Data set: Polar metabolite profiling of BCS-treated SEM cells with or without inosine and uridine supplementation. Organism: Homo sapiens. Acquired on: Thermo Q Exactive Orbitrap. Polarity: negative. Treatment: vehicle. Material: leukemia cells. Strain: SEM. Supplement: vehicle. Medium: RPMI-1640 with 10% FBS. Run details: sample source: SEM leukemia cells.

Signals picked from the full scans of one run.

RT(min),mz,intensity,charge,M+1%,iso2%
0.07,94.981,3.7e6,-,-,-
1.31,94.981,3.3e6,-,-,-
1.53,94.981,3.4e6,-,-,-
1.85,94.981,4.0e6,-,-,-
1.87,886.557,2.3e6,-,-,-
1.89,339.200,2.9e6,1,24,-
1.91,283.264,1.5e7,1,21,3
1.91,311.169,5.3e6,-,-,-
1.93,255.233,2.6e7,1,19,1
1.93,788.549,3.8e6,1,46,-
1.93,820.574,2.3e6,1,56,13
1.97,227.202,1.5e7,-,-,-
1.99,885.554,4.4e6,-,-,-
1.99,248.080,3.4e6,-,-,-
1.99,887.565,1.8e6,-,-,-
2.01,381.002,6.0e7,-,-,-
2.01,425.994,1.3e7,-,-,-
2.01,335.017,1.2e7,1,15,9
2.01,349.008,8.5e6,-,-,-
2.01,325.184,6.7e6,1,23,-
2.01,308.981,6.5e6,-,-,-
2.01,379.027,3.8e6,-,-,-
2.01,423.020,3.5e6,-,-,-
2.01,259.984,2.3e6,-,-,-
2.01,749.192,2.3e6,1,46,-
2.01,265.147,2.1e6,-,-,-
2.01,297.153,1.9e6,-,-,-
2.02,378.981,4.9e6,-,-,-
2.02,224.003,3.3e6,-,-,-
2.02,199.171,1.7e6,-,-,-
2.04,378.986,3.2e6,-,-,-
2.04,151.982,2.2e6,-,-,-
2.04,305.019,2.0e6,-,-,-
2.04,379.039,1.9e6,-,-,-
2.06,422.996,8.0e8,1,19,8
2.06,226.018,1.9e8,1,10,4
2.06,847.005,1.2e8,1,38,25
2.06,153.998,1.2e8,1,6,5
2.06,242.013,3.5e7,1,10,5
2.06,454.968,1.1e7,1,16,10
